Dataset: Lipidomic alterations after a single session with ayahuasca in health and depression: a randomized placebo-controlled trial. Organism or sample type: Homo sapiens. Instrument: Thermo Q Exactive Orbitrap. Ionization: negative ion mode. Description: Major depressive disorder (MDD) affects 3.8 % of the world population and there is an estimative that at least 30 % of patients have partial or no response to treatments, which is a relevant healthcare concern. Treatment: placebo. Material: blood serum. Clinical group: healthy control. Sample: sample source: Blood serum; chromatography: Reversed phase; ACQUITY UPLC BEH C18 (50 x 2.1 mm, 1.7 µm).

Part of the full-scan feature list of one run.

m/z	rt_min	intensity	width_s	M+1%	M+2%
491.2478	11.63	2.1e5	8	-	-
627.0179	11.63	2.0e5	6	-	-
561.3265	11.64	3.6e5	73	-	-
198.9756	11.64	2.7e5	8	-	-
501.2705	11.64	2.7e5	14	-	-
517.2648	11.64	2.3e5	9	-	-
369.2644	11.64	2.0e5	13	-	-
389.2900	11.66	2.7e5	39	-	-
494.2244	11.66	2.6e5	12	-	-
383.1435	11.66	2.5e5	25	-	-
267.2329	11.66	2.2e5	7	-	-
173.0041	11.67	3.0e5	27	-	-
187.0098	11.67	2.6e5	16	-	-
668.6025	11.67	2.3e5	11	-	-
787.8269	11.68	2.8e5	7	-	-
445.2077	11.68	2.7e5	75	-	-
214.1085	11.68	2.2e5	4	-	-
239.1287	11.69	4.7e5	72	-	-
547.3116	11.69	3.6e5	54	-	-
471.2594	11.69	2.3e5	6	-	-
371.2802	11.69	2.3e5	6	-	-
101.0607	11.69	2.2e5	7	-	-
409.3321	11.70	2.5e5	21	-	-
287.0445	11.70	2.3e5	6	-	-
517.3012	11.72	2.9e5	27	-	-
371.2074	11.73	5.0e5	63	-	-
366.2706	11.73	4.8e5	113	-	-
419.2282	11.73	4.7e5	53	-	-
389.2182	11.73	4.2e5	32	-	-
433.2440	11.73	3.6e5	99	-	-
531.3171	11.73	3.4e5	40	-	-
369.1281	11.73	3.3e5	34	-	-
208.0156	11.73	2.5e5	4	-	-
427.3065	11.73	2.2e5	7	-	-
131.0713	11.73	2.0e5	6	-	-
575.3428	11.73	1.9e5	7	-	-
525.2468	11.73	1.9e5	8	-	-
801.8427	11.74	2.6e5	7	-	-
144.1110	11.74	2.6e5	39	-	-
255.0875	11.74	2.2e5	6	-	-
311.1499	11.75	2.8e5	32	-	-
159.1025	11.75	2.7e5	9	-	-
382.3408	11.75	2.6e5	21	-	-
211.0976	11.75	2.4e5	14	-	-
381.1683	11.75	2.1e5	19	-	-
301.0106	11.75	1.8e5	6	-	-
303.1449	11.76	4.7e5	68	-	-
173.1182	11.76	4.0e5	112	-	-
343.1397	11.76	2.9e5	26	-	-
369.1916	11.76	2.8e5	28	-	-
515.3222	11.76	2.6e5	17	-	-
843.8890	11.76	2.5e5	5	-	-
323.0902	11.76	1.9e5	7	-	-
311.2591	11.77	3.8e5	77	-	-
401.1814	11.77	3.0e5	29	-	-
377.2182	11.77	2.5e5	31	-	-
387.2752	11.77	2.3e5	4	-	-
415.1972	11.79	3.9e5	90	-	-
321.1554	11.79	3.3e5	76	-	-
450.1979	11.79	2.7e5	24	-	-
112.0768	11.79	2.3e5	11	-	-
187.0611	11.79	2.0e5	12	-	-
195.1026	11.80	2.5e5	14	-	-
314.1684	11.80	2.4e5	11	-	-
432.9505	11.80	2.2e5	8	-	-
227.0536	11.80	2.2e5	15	-	-
495.4417	11.81	2.9e5	54	-	-
203.0296	11.81	1.8e5	7	-	-
457.2447	11.82	3.9e5	83	-	-
329.2332	11.82	3.8e5	54	-	-
399.2386	11.82	3.6e5	68	-	-
282.2523	11.82	2.3e5	15	-	-
234.9756	11.82	2.1e5	9	-	-
541.3230	11.82	1.9e5	8	-	-
457.2806	11.83	3.3e5	75	-	-
443.2283	11.83	2.9e5	19	-	-
457.9987	11.83	2.2e5	9	-	-
295.0955	11.83	2.1e5	6	-	-
413.1810	11.83	2.0e5	5	-	-
413.3269	11.83	1.7e5	4	-	-
475.2548	11.85	4.3e5	75	-	-
199.1339	11.85	4.0e5	71	-	-
257.2394	11.85	3.0e5	28	-	-
668.6024	11.85	2.6e5	14	-	-
369.2646	11.85	2.5e5	6	-	-
145.0869	11.85	2.4e5	14	-	-
427.2338	11.85	2.1e5	9	-	-
399.2749	11.85	2.1e5	14	-	-
125.0607	11.85	1.9e5	7	-	-
287.1137	11.86	4.9e5	108	-	-
192.1394	11.86	3.7e5	93	-	-
166.0873	11.86	2.5e5	9	-	-
341.3059	11.86	2.5e5	30	-	-
352.2126	11.86	2.1e5	14	-	-
347.1712	11.87	4.6e5	72	-	-
309.2050	11.87	4.2e5	60	-	-
383.2802	11.87	4.2e5	77	-	-
155.1077	11.87	4.0e5	96	-	-
241.1809	11.87	3.8e5	97	-	-
211.1339	11.87	3.8e5	101	-	-
425.3272	11.87	3.7e5	64	-	-
501.2706	11.87	3.1e5	26	-	-
297.1345	11.87	3.0e5	28	-	-
401.2542	11.87	3.0e5	44	-	-
885.9370	11.87	2.9e5	5	-	-
269.1030	11.87	2.2e5	7	-	-
151.0764	11.87	2.0e5	6	-	-
417.3223	11.88	4.6e5	65	-	-
313.1749	11.88	3.9e5	71	-	-
172.1424	11.88	3.8e5	126	-	-
319.1397	11.88	3.3e5	45	-	-
150.0018	11.88	2.8e5	6	-	-
335.1266	11.88	2.6e5	16	-	-
387.2388	11.88	2.6e5	66	-	-
523.2557	11.88	2.3e5	11	-	-
381.1320	11.88	2.2e5	4	-	-
341.2332	11.89	4.9e5	83	-	-
153.0920	11.89	4.5e5	67	-	-
394.1733	11.89	3.9e5	106	-	-
296.0654	11.89	3.5e5	112	-	-
373.2231	11.89	3.5e5	80	-	-
299.2227	11.89	3.1e5	103	-	-
169.0506	11.89	2.5e5	5	-	-
315.2540	11.89	2.2e5	8	-	-
436.1821	11.89	2.2e5	12	-	-
317.1241	11.89	2.1e5	12	-	-
126.9050	11.89	2.0e5	11	-	-
330.1645	11.89	1.8e5	6	-	-
215.1652	11.91	4.9e5	69	-	-
403.2337	11.91	4.8e5	77	-	-
257.2123	11.91	4.7e5	61	-	-
197.9631	11.91	4.3e5	33	-	-
459.3271	11.91	3.7e5	84	-	-
227.0537	11.91	3.5e5	56	-	-
141.0224	11.91	3.3e5	18	-	-
387.1660	11.91	3.2e5	126	-	-
341.1603	11.91	3.0e5	31	-	-
125.9947	11.91	3.0e5	42	-	-
778.5868	11.91	2.9e5	11	-	-
477.2336	11.91	2.6e5	12	-	-
470.2789	11.91	2.6e5	17	-	-
413.2906	11.91	2.5e5	11	-	-
351.1577	11.91	2.3e5	5	-	-
419.2397	11.91	2.3e5	4	-	-
110.9758	11.91	2.2e5	14	-	-
507.4778	11.92	4.3e5	51	-	-
618.2981	11.92	3.0e5	7	-	-
487.2545	11.92	2.9e5	37	-	-
367.2852	11.93	3.5e5	85	-	-
245.1393	11.93	3.1e5	104	-	-
501.3068	11.93	2.8e5	37	-	-
425.3638	11.93	2.5e5	11	-	-
329.1970	11.93	2.2e5	20	-	-
417.2495	11.94	4.6e5	66	-	-
461.2394	11.94	4.5e5	79	-	-
283.1184	11.94	3.0e5	47	-	-
467.3738	11.94	2.7e5	21	-	-
495.2247	11.94	2.7e5	4	-	-
137.0608	11.94	2.6e5	27	-	-
387.2753	11.94	2.3e5	7	-	-
165.0668	11.94	2.2e5	6	-	-
392.1561	11.94	2.2e5	10	-	-
287.1865	11.95	3.6e5	88	-	-
253.1433	11.95	3.4e5	82	-	-
349.1421	11.95	3.3e5	8	-	-
385.2596	11.95	3.3e5	64	-	-
309.1110	11.95	3.1e5	34	-	-
536.2712	11.95	2.6e5	4	-	-
197.1182	11.95	2.6e5	12	-	-
459.2235	11.95	2.5e5	34	-	-
213.0768	11.95	2.4e5	8	-	-
231.0872	11.95	2.1e5	5	-	-
431.2651	11.95	2.1e5	6	-	-
257.0520	11.95	1.9e5	6	-	-
353.3422	11.95	1.9e5	11	-	-
289.1658	11.96	4.1e5	92	-	-
125.0971	11.96	3.3e5	106	-	-
267.2331	11.96	2.6e5	13	-	-
195.1026	11.96	2.5e5	11	-	-
214.1085	11.96	2.4e5	31	-	-
225.1496	11.96	2.0e5	11	-	-
245.1758	11.96	2.0e5	15	-	-
313.2384	11.98	4.5e5	102	-	-
338.2395	11.98	4.3e5	104	-	-
213.1133	11.98	4.1e5	88	-	-
489.2705	11.98	3.8e5	88	-	-
183.1025	11.98	3.6e5	90	-	-
217.0131	11.98	3.5e5	16	-	-
269.1760	11.98	3.4e5	99	-	-
343.2123	11.98	3.3e5	93	-	-
478.2295	11.98	3.1e5	17	-	-
533.2958	11.98	2.8e5	3	-	-
139.0764	11.98	2.7e5	78	-	-
270.2158	11.98	2.3e5	8	-	-
360.0167	11.98	2.0e5	6	-	-
469.1571	11.98	1.9e5	5	-	-
285.2708	11.99	4.9e5	76	-	-
361.2234	11.99	4.6e5	60	-	-
215.1289	11.99	4.4e5	71	-	-
200.1737	11.99	3.4e5	104	-	-
